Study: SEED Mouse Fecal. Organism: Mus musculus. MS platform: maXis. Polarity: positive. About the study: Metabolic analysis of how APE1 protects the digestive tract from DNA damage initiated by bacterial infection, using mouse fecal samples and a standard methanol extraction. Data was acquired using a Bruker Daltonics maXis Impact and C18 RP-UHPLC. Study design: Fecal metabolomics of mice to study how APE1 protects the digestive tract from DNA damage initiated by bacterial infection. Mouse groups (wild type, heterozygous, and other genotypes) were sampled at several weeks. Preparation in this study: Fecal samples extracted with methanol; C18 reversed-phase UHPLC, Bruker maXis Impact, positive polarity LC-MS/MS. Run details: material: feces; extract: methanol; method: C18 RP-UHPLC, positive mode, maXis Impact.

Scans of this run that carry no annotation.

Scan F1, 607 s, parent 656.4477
mz_array = { 117.0901, 123.0393, 137.0556, 181.0806, 195.0974, 197.0765, 209.0762, 223.0902, 237.1075, 251.1224, 255.1165, 267.1148, 295.1466, 329.1509, 389.2431, 409.2598, 447.2859, 505.3239, 535.3400, 563.3731, 621.4130, 651.4173 };
intensity_array = { 80, 90, 66, 75, 45, 100, 83, 59, 68, 51, 66, 48, 51, 78, 77, 46, 91, 54, 46, 52, 52, 56 };

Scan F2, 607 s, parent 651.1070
mz_array = { 117.0902, 123.0395, 137.0555, 175.1306, 237.1058, 255.1194, 329.1510, 389.2427, 409.2599, 419.2559, 424.2638, 447.2862, 453.2852, 453.7869, 477.2941, 482.3107, 496.3214, 505.3271, 537.2670, 540.3448, 563.3651, 649.4147 };
intensity_array = { 37, 67, 32, 23, 32, 23, 30, 31, 27, 31, 39, 36, 34, 24, 23, 32, 26, 23, 26, 28, 24, 100 };

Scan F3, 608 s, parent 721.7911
mz_array = { 99.0780, 115.0713, 117.0867, 123.0370, 133.0813, 175.1276, 181.0777, 197.0716, 329.1473, 389.2378, 433.2594, 438.2689, 447.2754, 490.2951, 491.3004, 505.3153, 621.3948, 718.9388, 719.1904, 719.4386, 719.6905, 721.7902 };
intensity_array = { 1, 1, 2, 2, 1, 2, 1, 1, 1, 1, 1, 1, 1, 1, 1, 1, 1, 2, 2, 3, 1, 100 };

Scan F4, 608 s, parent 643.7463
mz_array = { 115.0713, 117.0866, 123.0368, 137.0527, 181.0782, 195.0916, 197.0701, 209.0720, 253.0966, 255.1113, 329.1454, 341.1447, 389.2344, 402.2448, 409.2508, 431.2627, 433.2610, 447.2776, 460.2868, 505.3175, 621.3939, 643.7441 };
intensity_array = { 2, 2, 3, 4, 2, 2, 3, 2, 2, 2, 4, 2, 2, 2, 2, 2, 2, 2, 2, 2, 2, 100 };

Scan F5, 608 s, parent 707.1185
mz_array = { 99.0770, 117.0857, 123.0377, 137.0518, 157.1167, 175.1275, 197.0721, 233.1680, 237.1019, 329.1471, 389.2385, 391.2172, 403.1810, 439.2622, 447.2765, 453.2732, 468.2798, 505.3150, 563.3522, 679.4282, 705.3398, 707.1148 };
intensity_array = { 2, 3, 2, 2, 1, 2, 2, 1, 2, 2, 1, 1, 1, 1, 2, 1, 1, 2, 1, 1, 1, 100 };

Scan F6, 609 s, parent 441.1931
mz_array = { 121.0594, 123.0380, 123.0760, 137.0527, 165.0480, 177.0828, 179.0613, 181.0773, 183.0551, 193.0780, 195.0928, 197.0719, 209.0712, 221.1078, 223.0876, 235.1225, 237.1029, 251.1156, 255.1119, 295.1396, 311.1363, 439.2140 };
intensity_array = { 15, 100, 23, 35, 21, 24, 22, 29, 34, 21, 32, 29, 43, 15, 28, 28, 45, 38, 44, 29, 15, 33 };

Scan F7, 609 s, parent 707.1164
mz_array = { 87.0420, 115.0719, 117.0871, 123.0373, 137.0532, 157.1161, 175.1254, 181.0760, 197.0725, 197.1091, 233.1670, 255.1121, 329.1469, 389.2347, 410.2422, 439.2640, 447.2742, 449.2561, 497.2990, 505.3148, 563.3556, 707.1136 };
intensity_array = { 1, 1, 4, 1, 1, 1, 2, 1, 1, 1, 1, 1, 1, 1, 1, 1, 2, 1, 1, 1, 1, 100 };

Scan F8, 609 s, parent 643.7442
mz_array = { 123.0374, 137.0501, 181.0783, 195.0939, 197.0689, 209.0705, 211.0858, 223.0875, 237.0982, 253.0955, 255.1109, 313.1520, 329.1448, 341.1444, 375.2244, 431.2621, 433.2576, 447.2756, 505.3142, 563.3599, 621.3958, 643.7422 };
intensity_array = { 3, 1, 2, 1, 2, 2, 1, 1, 2, 1, 2, 1, 2, 2, 2, 2, 2, 2, 1, 2, 2, 100 };

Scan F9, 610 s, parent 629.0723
mz_array = { 99.0766, 108.0822, 117.0866, 123.0378, 137.0517, 157.1172, 175.1271, 181.0764, 193.0773, 197.0708, 209.0711, 255.1104, 329.1451, 380.2297, 389.2396, 447.2757, 496.3115, 505.3135, 621.3911, 627.3867, 627.5032, 629.0687 };
intensity_array = { 2, 2, 3, 4, 2, 2, 2, 3, 2, 2, 2, 2, 3, 2, 3, 4, 2, 3, 3, 6, 3, 100 };

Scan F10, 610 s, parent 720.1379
mz_array = { 117.0874, 123.0377, 175.1263, 181.0770, 197.0708, 255.1102, 389.2337, 403.2341, 409.2494, 432.2553, 447.2780, 461.2720, 490.2903, 505.3112, 519.3118, 563.3524, 621.3937, 679.4370, 716.4462, 716.7806, 717.1118, 717.4490 };
intensity_array = { 68, 35, 51, 33, 41, 33, 49, 32, 32, 36, 56, 49, 36, 59, 33, 44, 57, 51, 80, 100, 53, 42 };

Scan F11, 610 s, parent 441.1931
mz_array = { 121.0587, 123.0374, 123.0760, 137.0530, 153.0489, 177.0824, 179.0628, 181.0774, 183.0567, 193.0764, 197.0720, 209.0695, 223.0879, 235.1218, 237.0988, 251.1178, 253.0965, 255.1102, 267.1096, 295.1410, 311.1353, 439.2115 };
intensity_array = { 19, 100, 22, 34, 22, 19, 22, 52, 21, 40, 51, 29, 21, 35, 29, 18, 22, 38, 21, 26, 17, 29 };

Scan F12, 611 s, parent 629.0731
mz_array = { 117.0881, 123.0367, 137.0529, 181.0783, 195.0921, 197.0725, 209.0728, 237.1040, 255.1139, 329.1471, 380.2343, 389.2388, 409.2522, 438.2751, 447.2781, 467.2924, 505.3160, 563.3547, 621.4012, 627.3896, 627.5125, 629.0707 };
intensity_array = { 2, 3, 2, 2, 2, 2, 2, 2, 2, 3, 2, 4, 2, 3, 4, 2, 4, 2, 3, 4, 3, 100 };

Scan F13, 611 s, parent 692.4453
mz_array = { 99.0771, 115.0727, 117.0879, 123.0377, 137.0525, 157.1164, 175.1283, 181.0776, 195.0921, 197.0724, 233.1666, 267.1131, 329.1458, 389.2379, 417.2514, 446.2679, 447.2791, 505.3199, 563.3566, 621.3950, 679.4384, 692.4417 };
intensity_array = { 2, 1, 3, 3, 2, 1, 3, 2, 1, 1, 1, 1, 3, 2, 1, 1, 1, 2, 1, 1, 1, 100 };

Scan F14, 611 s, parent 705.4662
mz_array = { 117.0876, 123.0382, 157.1175, 175.1262, 197.0726, 329.1457, 389.2377, 409.2513, 410.2412, 438.2701, 439.2637, 447.2779, 449.2567, 468.2820, 497.3035, 505.3180, 555.3416, 563.3575, 621.3962, 679.4365, 702.1097, 702.4426 };
intensity_array = { 87, 55, 45, 69, 45, 55, 63, 54, 46, 52, 49, 66, 45, 51, 67, 57, 46, 60, 58, 65, 100, 89 };

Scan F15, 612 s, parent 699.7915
mz_array = { 117.0870, 123.0383, 137.0536, 175.1274, 197.0722, 255.1130, 381.2238, 389.2376, 409.2539, 410.2429, 438.2764, 439.2625, 447.2782, 467.2949, 468.2872, 526.3206, 563.3547, 621.3927, 696.9294, 697.1780, 697.4269, 697.6811 };
intensity_array = { 49, 47, 29, 35, 25, 26, 34, 35, 29, 42, 30, 47, 47, 28, 55, 32, 28, 25, 54, 79, 100, 48 };

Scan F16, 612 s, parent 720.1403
mz_array = { 117.0872, 123.0383, 137.0522, 181.0774, 195.0929, 197.0726, 211.0884, 255.1139, 329.1473, 389.2411, 432.2547, 447.2773, 461.2740, 490.2923, 505.3150, 519.3100, 563.3580, 577.3519, 621.4018, 716.4484, 716.7844, 717.1166 };
intensity_array = { 66, 95, 52, 40, 51, 41, 52, 63, 43, 71, 40, 71, 56, 46, 46, 66, 42, 42, 55, 77, 100, 64 };

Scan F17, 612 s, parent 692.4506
mz_array = { 99.0788, 117.0881, 123.0395, 175.1287, 181.0784, 197.0739, 233.1695, 255.1139, 329.1506, 388.2347, 389.2441, 405.2363, 417.2557, 446.2738, 447.2831, 475.2944, 504.3123, 505.3217, 563.3622, 621.4013, 679.4448, 692.4486 };
intensity_array = { 1, 2, 2, 2, 1, 1, 1, 1, 2, 1, 2, 1, 1, 1, 2, 1, 2, 2, 1, 2, 2, 100 };

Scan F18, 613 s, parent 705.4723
mz_array = { 117.0891, 123.0398, 137.0539, 175.1288, 197.0749, 329.1506, 389.2437, 391.2185, 410.2491, 439.2657, 447.2828, 468.2860, 497.3104, 505.3251, 526.3269, 563.3615, 671.3696, 681.4256, 701.7762, 702.1146, 702.4507, 703.3896 };
intensity_array = { 60, 56, 45, 54, 60, 73, 59, 59, 68, 54, 67, 64, 55, 55, 43, 50, 65, 47, 49, 94, 100, 61 };

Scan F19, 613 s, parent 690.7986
mz_array = { 115.0734, 117.0890, 123.0382, 137.0553, 175.1284, 197.0740, 255.1150, 329.1495, 347.1975, 388.2327, 389.2396, 409.2531, 438.2787, 446.2744, 447.2820, 463.2769, 475.2949, 504.3168, 505.3205, 563.3604, 621.4011, 679.4449 };
intensity_array = { 60, 91, 62, 51, 49, 65, 47, 81, 45, 54, 75, 53, 55, 57, 100, 45, 62, 54, 77, 72, 46, 81 };

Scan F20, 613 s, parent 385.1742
mz_array = { 121.0604, 123.0385, 123.0794, 125.0177, 137.0548, 164.0747, 165.0488, 179.0627, 179.1012, 181.0805, 183.0599, 193.0776, 195.0927, 197.0747, 209.0733, 223.0907, 237.1055, 253.1005, 255.1140, 295.1436, 311.1383, 383.1867 };
intensity_array = { 29, 75, 14, 13, 29, 16, 15, 16, 23, 31, 55, 18, 20, 28, 13, 16, 32, 19, 100, 15, 13, 15 };

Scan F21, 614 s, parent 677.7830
mz_array = { 99.0799, 117.0893, 123.0405, 157.1201, 175.1312, 197.0759, 255.1167, 329.1519, 361.2153, 389.2464, 419.2561, 438.2810, 447.2863, 563.3659, 621.4093, 651.4193, 674.9287, 675.1810, 675.4318, 675.6818, 675.9322, 677.7807 };
intensity_array = { 1, 2, 2, 1, 2, 3, 1, 2, 1, 2, 1, 1, 3, 2, 2, 2, 7, 11, 8, 5, 3, 100 };

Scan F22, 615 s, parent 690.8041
mz_array = { 117.0902, 123.0404, 175.1317, 197.0772, 255.1172, 329.1519, 388.2367, 389.2438, 405.2404, 409.2624, 417.2562, 438.2838, 446.2775, 447.2900, 463.2822, 467.2992, 505.3258, 563.3666, 621.4049, 679.4524, 687.4518, 687.7773 };
intensity_array = { 58, 69, 55, 45, 62, 100, 59, 77, 58, 51, 62, 50, 60, 75, 46, 50, 67, 72, 54, 72, 47, 48 };

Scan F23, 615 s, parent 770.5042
mz_array = { 99.0800, 115.0747, 117.0900, 123.0412, 133.0840, 157.1193, 175.1322, 195.0997, 197.0766, 233.1698, 255.1173, 389.2422, 433.2708, 447.2809, 476.2882, 505.3152, 534.3355, 563.3635, 621.4033, 679.4420, 767.4951, 770.5034 };
intensity_array = { 1, 1, 2, 1, 1, 1, 1, 1, 1, 1, 1, 1, 1, 1, 1, 1, 1, 1, 1, 1, 1, 100 };

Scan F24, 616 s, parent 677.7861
mz_array = { 99.0794, 117.0909, 123.0415, 137.0570, 181.0818, 329.1555, 361.2193, 389.2491, 395.2501, 424.2696, 438.2847, 447.2870, 453.2913, 482.3116, 505.3282, 621.4159, 651.4214, 674.9338, 675.1829, 675.4368, 675.6849, 677.7844 };
intensity_array = { 1, 2, 2, 1, 2, 1, 1, 2, 1, 1, 1, 2, 2, 1, 2, 1, 1, 3, 5, 4, 2, 100 };

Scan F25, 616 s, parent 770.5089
mz_array = { 99.0804, 115.0746, 117.0908, 123.0407, 137.0570, 157.1214, 175.1321, 197.0781, 233.1712, 237.1057, 389.2404, 438.2859, 447.2782, 476.2903, 505.3333, 534.3290, 563.3608, 592.3760, 621.4052, 679.4478, 737.4933, 770.5079 };
intensity_array = { 1, 1, 1, 1, 1, 1, 1, 1, 1, 1, 1, 1, 2, 1, 1, 1, 1, 1, 1, 1, 1, 100 };

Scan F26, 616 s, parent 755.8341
mz_array = { 99.0805, 117.0904, 123.0410, 133.0866, 137.0566, 157.1221, 175.1329, 195.0997, 197.0770, 313.1957, 385.1803, 410.2521, 425.2597, 447.2870, 461.2856, 483.2971, 504.3239, 505.3298, 607.3912, 679.4467, 711.4517, 755.8326 };
intensity_array = { 1, 1, 2, 1, 1, 1, 2, 1, 1, 1, 1, 1, 1, 1, 1, 1, 1, 1, 1, 1, 1, 100 };

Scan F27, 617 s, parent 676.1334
mz_array = { 117.0909, 123.0409, 137.0551, 197.0781, 329.1539, 366.2268, 371.2345, 380.2425, 389.2476, 419.2574, 438.2807, 447.2892, 453.2902, 467.3011, 467.8034, 482.3096, 505.3293, 511.3351, 563.3688, 621.4082, 651.4263, 673.5667 };
intensity_array = { 58, 92, 52, 73, 95, 57, 48, 51, 65, 68, 58, 61, 63, 65, 53, 56, 100, 51, 67, 63, 55, 55 };

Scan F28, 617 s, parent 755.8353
mz_array = { 99.0803, 115.0747, 117.0908, 123.0415, 133.0869, 137.0571, 157.1216, 175.1326, 181.0848, 197.0764, 389.2491, 409.2636, 425.2595, 447.2886, 467.3054, 483.2986, 505.3287, 512.3232, 621.4134, 679.4526, 737.4986, 755.8342 };
intensity_array = { 1, 1, 2, 2, 1, 1, 1, 1, 1, 1, 1, 1, 1, 1, 1, 1, 1, 1, 1, 1, 1, 100 };

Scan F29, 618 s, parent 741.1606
mz_array = { 115.0751, 117.0915, 123.0417, 133.0844, 175.1317, 195.0998, 197.0785, 233.1748, 237.1083, 255.1179, 267.1188, 385.1800, 389.2475, 447.2881, 505.3293, 563.3672, 621.4122, 709.4644, 723.4788, 737.4928, 739.4747, 741.1592 };
intensity_array = { 1, 1, 1, 1, 1, 1, 1, 1, 1, 1, 1, 1, 1, 1, 1, 1, 1, 1, 1, 1, 1, 100 };

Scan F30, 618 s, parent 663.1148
mz_array = { 117.0907, 123.0404, 137.0577, 175.1321, 181.0828, 195.0989, 197.0777, 209.0789, 211.0931, 237.1074, 255.1189, 329.1571, 389.2466, 402.2579, 431.2721, 433.2736, 447.2887, 467.3034, 505.3301, 563.3721, 621.4081, 663.1105 };
intensity_array = { 2, 3, 2, 2, 2, 2, 2, 2, 2, 2, 2, 2, 2, 1, 2, 1, 2, 1, 2, 2, 2, 100 };

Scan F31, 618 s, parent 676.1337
mz_array = { 123.0417, 175.1317, 181.0818, 195.0987, 197.0777, 209.0756, 255.1196, 313.1600, 329.1554, 369.1844, 380.2424, 389.2527, 395.2473, 424.2699, 447.2896, 453.2897, 467.3065, 505.3324, 511.3314, 563.3740, 621.4144, 673.5621 };
intensity_array = { 99, 64, 92, 73, 72, 52, 54, 57, 100, 52, 54, 69, 56, 68, 75, 56, 65, 62, 64, 59, 67, 81 };

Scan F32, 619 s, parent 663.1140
mz_array = { 117.0910, 123.0415, 137.0578, 181.0829, 197.0791, 233.1754, 329.1549, 351.2247, 389.2520, 402.2546, 433.2737, 438.2885, 447.2899, 460.2985, 467.3060, 489.3138, 491.3181, 505.3326, 563.3704, 607.3983, 621.4129, 663.1119 };
intensity_array = { 3, 2, 2, 2, 1, 1, 2, 1, 2, 2, 2, 1, 3, 1, 1, 2, 1, 2, 2, 1, 2, 100 };

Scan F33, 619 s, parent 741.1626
mz_array = { 87.0436, 117.0903, 123.0413, 133.0857, 157.1205, 175.1316, 197.0788, 233.1734, 374.2248, 389.2510, 409.2623, 432.2661, 438.2873, 447.2899, 461.2876, 490.3085, 519.3311, 548.3514, 621.4163, 679.4529, 737.4924, 741.1600 };
intensity_array = { 1, 2, 1, 1, 1, 1, 1, 1, 1, 1, 1, 1, 1, 1, 1, 1, 1, 1, 1, 1, 1, 100 };

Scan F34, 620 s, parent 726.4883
mz_array = { 99.0811, 117.0921, 123.0420, 175.1313, 195.0993, 197.0792, 233.1737, 237.1094, 255.1193, 329.1564, 341.1602, 389.2507, 439.2765, 475.3034, 497.3197, 505.3346, 679.4572, 722.7202, 722.9670, 723.2177, 723.4698, 726.4847 };
intensity_array = { 2, 2, 2, 1, 1, 1, 1, 1, 1, 2, 1, 1, 1, 1, 1, 1, 1, 1, 3, 3, 2, 100 };

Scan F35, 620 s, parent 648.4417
mz_array = { 115.0754, 117.0910, 123.0417, 137.0556, 181.0843, 195.0972, 197.0784, 211.0919, 255.1198, 329.1573, 371.2353, 380.2499, 389.2504, 409.2641, 438.2861, 447.2924, 467.3048, 505.3356, 563.3695, 621.4175, 645.5430, 648.4362 };
intensity_array = { 2, 2, 3, 2, 2, 2, 2, 2, 2, 4, 2, 2, 3, 2, 2, 4, 3, 3, 2, 3, 2, 100 };

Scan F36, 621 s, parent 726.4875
mz_array = { 99.0800, 117.0909, 123.0425, 137.0569, 157.1217, 175.1342, 181.0837, 197.0779, 233.1730, 329.1565, 389.2511, 409.2647, 439.2767, 447.2888, 468.3001, 497.3169, 505.3349, 621.4159, 722.9696, 723.2236, 723.4706, 726.4868 };
intensity_array = { 1, 2, 2, 1, 1, 2, 1, 1, 1, 1, 1, 1, 1, 1, 1, 1, 1, 1, 2, 1, 2, 100 };

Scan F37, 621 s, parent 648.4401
mz_array = { 117.0910, 123.0422, 137.0567, 175.1334, 181.0820, 197.0772, 255.1202, 329.1585, 331.2121, 380.2445, 389.2515, 409.2650, 409.7691, 438.2878, 447.2906, 467.3049, 467.8110, 505.3352, 563.3754, 621.4167, 645.5253, 648.4377 };
intensity_array = { 2, 2, 1, 2, 1, 2, 2, 3, 1, 2, 3, 2, 2, 3, 4, 2, 1, 2, 2, 3, 2, 100 };

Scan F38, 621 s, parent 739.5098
mz_array = { 117.0916, 123.0423, 133.0861, 175.1340, 380.2448, 389.2494, 403.2469, 432.2674, 438.2857, 447.2926, 461.2912, 490.3092, 505.3319, 519.3294, 519.8304, 563.3715, 621.4136, 679.4545, 735.8175, 736.1537, 736.4891, 737.4969 };
intensity_array = { 67, 50, 58, 69, 47, 44, 57, 51, 59, 66, 73, 56, 52, 55, 50, 49, 51, 47, 82, 100, 57, 88 };

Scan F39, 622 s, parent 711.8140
mz_array = { 99.0802, 108.0848, 117.0908, 123.0411, 137.0583, 157.1223, 175.1340, 181.0832, 197.0794, 233.1767, 237.1111, 255.1199, 329.1556, 359.2199, 405.2450, 447.2897, 505.3329, 621.4136, 663.1094, 679.4593, 709.4781, 711.8115 };
intensity_array = { 1, 1, 3, 2, 2, 2, 2, 1, 2, 1, 1, 2, 1, 1, 2, 1, 2, 1, 1, 1, 1, 100 };

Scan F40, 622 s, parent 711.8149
mz_array = { 99.0810, 115.0759, 117.0917, 123.0422, 137.0564, 175.1324, 181.0837, 209.0786, 237.1103, 329.1552, 389.2519, 409.2635, 446.2860, 447.2958, 475.3054, 505.3350, 533.3493, 563.3741, 621.4169, 679.4564, 695.4505, 711.8123 };
intensity_array = { 1, 1, 2, 2, 1, 1, 2, 1, 1, 1, 2, 1, 1, 2, 1, 1, 1, 1, 1, 2, 1, 100 };

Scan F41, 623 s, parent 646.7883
mz_array = { 117.0925, 123.0411, 175.1333, 233.1753, 255.1219, 329.1561, 331.2093, 351.2231, 380.2463, 389.2538, 409.2667, 409.7674, 438.2874, 438.7873, 447.2931, 467.3078, 467.8091, 496.3293, 505.3353, 563.3733, 621.4168, 622.4161 };
intensity_array = { 49, 55, 46, 30, 31, 58, 33, 32, 34, 70, 63, 31, 65, 32, 100, 66, 34, 53, 79, 66, 61, 30 };

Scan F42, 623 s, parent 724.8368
mz_array = { 117.0910, 123.0419, 137.0579, 175.1334, 389.2497, 410.2560, 439.2758, 447.2913, 468.3004, 496.3305, 497.3192, 505.3336, 563.3738, 621.4136, 679.4551, 721.1434, 721.4788, 721.8157, 722.4720, 722.7168, 722.9680, 723.2234 };
intensity_array = { 64, 59, 51, 85, 56, 67, 59, 56, 61, 52, 61, 66, 59, 61, 60, 92, 100, 60, 76, 91, 67, 51 };

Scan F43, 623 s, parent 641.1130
mz_array = { 117.0915, 123.0427, 137.0572, 175.1337, 186.1234, 197.0791, 233.1727, 313.1989, 351.2251, 371.2377, 380.2435, 389.2512, 409.2664, 409.7690, 438.2873, 438.7883, 447.2928, 467.3073, 496.3271, 505.3323, 563.3773, 621.4180 };
intensity_array = { 51, 34, 34, 34, 33, 30, 31, 49, 46, 31, 68, 76, 69, 36, 84, 38, 100, 83, 61, 53, 45, 40 };

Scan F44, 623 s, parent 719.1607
mz_array = { 115.0741, 117.0920, 123.0418, 175.1337, 197.0798, 255.1197, 329.1562, 381.2362, 389.2498, 409.2670, 410.2554, 438.2854, 439.2764, 447.2927, 467.3075, 468.2981, 497.3174, 505.3353, 555.3587, 563.3712, 662.7793, 679.4598 };
intensity_array = { 54, 100, 70, 52, 54, 74, 59, 64, 56, 56, 91, 69, 59, 74, 71, 67, 72, 56, 57, 57, 53, 55 };

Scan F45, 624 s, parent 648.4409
mz_array = { 117.0914, 123.0422, 175.1331, 255.1193, 313.1987, 329.1580, 351.2251, 380.2448, 389.2519, 409.2687, 409.7697, 438.2868, 438.7896, 447.2942, 467.3090, 467.8127, 496.3301, 505.3357, 525.3493, 563.3801, 621.4185, 648.4398 };
intensity_array = { 2, 1, 1, 1, 1, 1, 1, 2, 2, 2, 1, 2, 1, 3, 2, 1, 2, 2, 1, 2, 2, 100 };

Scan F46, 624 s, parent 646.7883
mz_array = { 117.0916, 123.0420, 175.1350, 181.0849, 186.1240, 197.0780, 255.1213, 313.2000, 329.1573, 331.2093, 351.2239, 380.2452, 389.2535, 409.2680, 438.2888, 438.7913, 447.2930, 467.3104, 467.8129, 505.3347, 563.3760, 621.4175 };
intensity_array = { 45, 55, 37, 31, 32, 36, 35, 47, 73, 39, 35, 70, 70, 69, 59, 46, 100, 56, 32, 80, 82, 82 };

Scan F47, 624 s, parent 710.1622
mz_array = { 117.0915, 123.0420, 175.1337, 388.2429, 389.2529, 405.2480, 409.2652, 417.2645, 438.2887, 446.2879, 447.2949, 467.3105, 475.3036, 504.3258, 505.3352, 533.3456, 563.3788, 621.4200, 679.4557, 695.4571, 706.8027, 707.1347 };
intensity_array = { 95, 52, 64, 45, 68, 66, 59, 80, 52, 68, 100, 49, 62, 56, 50, 47, 56, 68, 66, 47, 43, 43 };

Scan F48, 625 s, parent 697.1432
mz_array = { 117.0910, 123.0413, 157.1235, 175.1337, 181.0850, 197.0795, 255.1211, 366.2326, 389.2504, 395.2505, 419.2616, 424.2729, 447.2932, 453.2942, 477.3025, 482.3131, 505.3379, 511.3355, 563.3743, 621.4200, 679.4582, 697.1380 };
intensity_array = { 2, 2, 2, 2, 2, 1, 2, 1, 2, 1, 2, 1, 2, 2, 1, 1, 2, 1, 1, 1, 1, 100 };

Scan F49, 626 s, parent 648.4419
mz_array = { 117.0919, 123.0424, 137.0576, 181.0842, 329.1573, 331.2120, 351.2264, 371.2408, 380.2468, 389.2533, 409.2675, 438.2892, 447.2957, 467.3116, 496.3307, 505.3352, 525.3513, 563.3768, 621.4196, 645.4230, 645.6752, 648.4411 };
intensity_array = { 2, 1, 1, 1, 2, 1, 1, 1, 1, 2, 3, 2, 3, 2, 2, 2, 1, 2, 3, 1, 1, 100 };

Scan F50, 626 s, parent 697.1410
mz_array = { 87.0449, 117.0924, 123.0427, 175.1344, 209.0803, 313.1989, 395.2520, 419.2626, 424.2720, 438.2869, 447.2928, 453.2928, 477.3040, 482.3130, 496.3288, 505.3326, 511.3331, 563.3771, 593.3870, 621.4205, 679.4584, 697.1395 };
intensity_array = { 1, 2, 1, 1, 1, 1, 1, 1, 1, 1, 2, 1, 1, 1, 1, 2, 1, 1, 1, 1, 2, 100 };

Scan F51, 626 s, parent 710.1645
mz_array = { 117.0913, 123.0436, 175.1334, 329.1587, 380.2459, 388.2431, 389.2508, 405.2468, 409.2712, 417.2640, 438.2887, 446.2848, 447.2943, 467.3125, 475.3051, 504.3266, 505.3374, 563.3784, 621.4200, 679.4604, 706.4674, 706.8073 };
intensity_array = { 58, 82, 54, 48, 50, 64, 71, 45, 56, 48, 54, 100, 94, 75, 85, 54, 69, 72, 70, 75, 62, 45 };

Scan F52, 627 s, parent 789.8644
mz_array = { 115.0757, 117.0921, 123.0424, 133.0876, 137.0596, 157.1241, 175.1312, 181.0849, 197.0795, 211.0939, 233.1762, 237.1108, 389.2431, 447.2930, 453.3001, 505.3242, 534.3420, 549.3648, 563.3697, 621.4109, 679.4600, 789.8643 };
intensity_array = { 1, 1, 1, 1, 1, 1, 1, 1, 1, 1, 1, 1, 1, 1, 1, 1, 1, 1, 1, 1, 1, 100 };

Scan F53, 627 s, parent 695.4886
mz_array = { 99.0815, 117.0928, 123.0425, 137.0596, 361.2217, 389.2544, 395.2514, 409.2665, 419.2665, 424.2767, 438.2898, 447.2950, 453.2968, 453.7932, 477.3035, 482.3162, 505.3380, 511.3364, 563.3772, 621.4202, 651.4327, 679.4618 };
intensity_array = { 86, 90, 100, 93, 75, 98, 76, 81, 91, 100, 100, 88, 83, 89, 87, 89, 93, 76, 85, 90, 76, 85 };

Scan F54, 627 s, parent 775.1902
mz_array = { 99.0820, 115.0764, 117.0925, 123.0424, 137.0584, 175.1344, 181.0844, 197.0801, 209.0802, 233.1764, 255.1208, 313.2034, 399.2004, 403.1966, 447.2919, 453.2911, 461.2880, 468.3010, 512.3273, 562.3701, 773.6291, 775.1896 };
intensity_array = { 1, 1, 2, 1, 1, 1, 1, 1, 1, 1, 1, 1, 1, 1, 1, 1, 1, 1, 1, 1, 1, 100 };

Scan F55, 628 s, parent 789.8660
mz_array = { 99.0817, 115.0766, 117.0922, 123.0430, 157.1217, 175.1352, 181.0857, 197.0806, 209.0821, 389.2509, 418.2538, 447.2885, 476.3002, 505.3232, 505.8251, 534.3387, 563.3726, 621.4157, 679.4592, 737.5012, 786.5601, 789.8654 };
intensity_array = { 1, 1, 2, 1, 1, 1, 1, 1, 1, 1, 1, 1, 1, 1, 1, 1, 1, 1, 1, 1, 1, 100 };

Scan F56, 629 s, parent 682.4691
mz_array = { 108.0871, 117.0918, 123.0432, 137.0596, 175.1347, 181.0839, 197.0816, 209.0800, 223.0957, 255.1213, 329.1577, 389.2545, 402.2632, 409.2681, 431.2815, 438.2870, 447.2967, 505.3360, 678.9490, 679.1992, 679.4544, 682.4667 };
intensity_array = { 2, 3, 4, 2, 3, 2, 3, 2, 1, 2, 2, 3, 2, 2, 2, 2, 2, 2, 4, 4, 5, 100 };

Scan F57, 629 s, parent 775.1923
mz_array = { 99.0822, 115.0763, 117.0920, 123.0421, 157.1233, 175.1334, 181.0842, 233.1758, 255.1239, 396.2416, 425.2611, 447.2977, 467.3071, 483.3079, 505.3363, 512.3275, 519.3385, 621.4264, 679.4641, 711.4549, 737.5025, 775.1915 };
intensity_array = { 1, 1, 1, 1, 1, 1, 1, 1, 1, 1, 1, 1, 1, 1, 1, 1, 1, 1, 1, 1, 1, 100 };

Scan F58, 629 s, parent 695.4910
mz_array = { 117.0923, 123.0431, 181.0845, 195.1009, 209.0795, 329.1601, 361.2238, 366.2332, 389.2552, 395.2521, 409.2690, 419.2643, 424.2712, 438.2888, 447.2953, 453.2966, 496.3329, 505.3368, 563.3776, 621.4221, 651.4359, 679.4617 };
intensity_array = { 66, 75, 65, 57, 68, 81, 60, 64, 96, 76, 73, 61, 86, 57, 100, 96, 69, 87, 61, 69, 57, 95 };

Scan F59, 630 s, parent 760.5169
mz_array = { 99.0813, 117.0921, 123.0425, 151.0859, 157.1223, 175.1344, 181.0853, 197.0816, 255.1222, 403.2512, 432.2737, 438.2905, 447.2971, 461.2926, 467.3113, 505.3350, 519.3362, 548.3583, 563.3794, 737.5026, 759.0012, 760.5163 };
intensity_array = { 1, 1, 2, 1, 1, 1, 1, 1, 1, 1, 1, 1, 1, 1, 1, 1, 1, 1, 1, 1, 1, 100 };

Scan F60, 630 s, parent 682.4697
mz_array = { 117.0926, 123.0425, 175.1351, 197.0806, 255.1225, 375.2386, 389.2557, 402.2610, 431.2846, 433.2802, 438.2910, 447.2971, 460.3045, 467.3140, 489.3230, 491.3264, 563.3821, 607.4012, 678.9486, 679.4601, 680.4664, 682.4675 };
intensity_array = { 1, 2, 1, 1, 1, 1, 1, 1, 1, 1, 2, 2, 1, 1, 1, 1, 1, 1, 3, 3, 1, 100 };

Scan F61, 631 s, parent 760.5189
mz_array = { 99.0816, 117.0920, 123.0425, 175.1346, 197.0811, 209.0797, 233.1746, 389.2544, 403.2498, 447.2971, 461.2927, 467.3108, 505.3373, 519.3367, 548.3583, 563.3814, 577.3787, 621.4216, 635.4207, 679.4614, 737.5062, 760.5172 };
intensity_array = { 1, 1, 1, 1, 1, 1, 1, 1, 1, 1, 1, 1, 1, 1, 1, 1, 1, 1, 1, 1, 1, 100 };

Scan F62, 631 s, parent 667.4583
mz_array = { 117.0931, 123.0432, 137.0596, 175.1350, 181.0861, 195.1020, 197.0816, 209.0804, 255.1222, 313.2016, 380.2503, 389.2545, 409.2705, 438.2927, 438.7912, 447.2973, 467.3087, 496.3331, 505.3396, 563.3755, 621.4223, 667.4568 };
intensity_array = { 2, 4, 2, 2, 2, 1, 2, 2, 2, 1, 2, 3, 2, 3, 2, 3, 2, 2, 2, 2, 2, 100 };

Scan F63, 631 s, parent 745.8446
mz_array = { 117.0915, 123.0434, 137.0594, 157.1248, 175.1339, 181.0865, 195.1021, 197.0822, 233.1776, 255.1230, 329.1600, 419.2619, 424.2749, 439.2841, 447.2955, 468.3034, 504.3322, 505.3405, 526.3448, 621.4239, 743.6143, 745.8422 };
intensity_array = { 2, 2, 1, 1, 1, 1, 1, 1, 1, 2, 1, 1, 1, 1, 1, 1, 1, 1, 1, 1, 1, 100 };
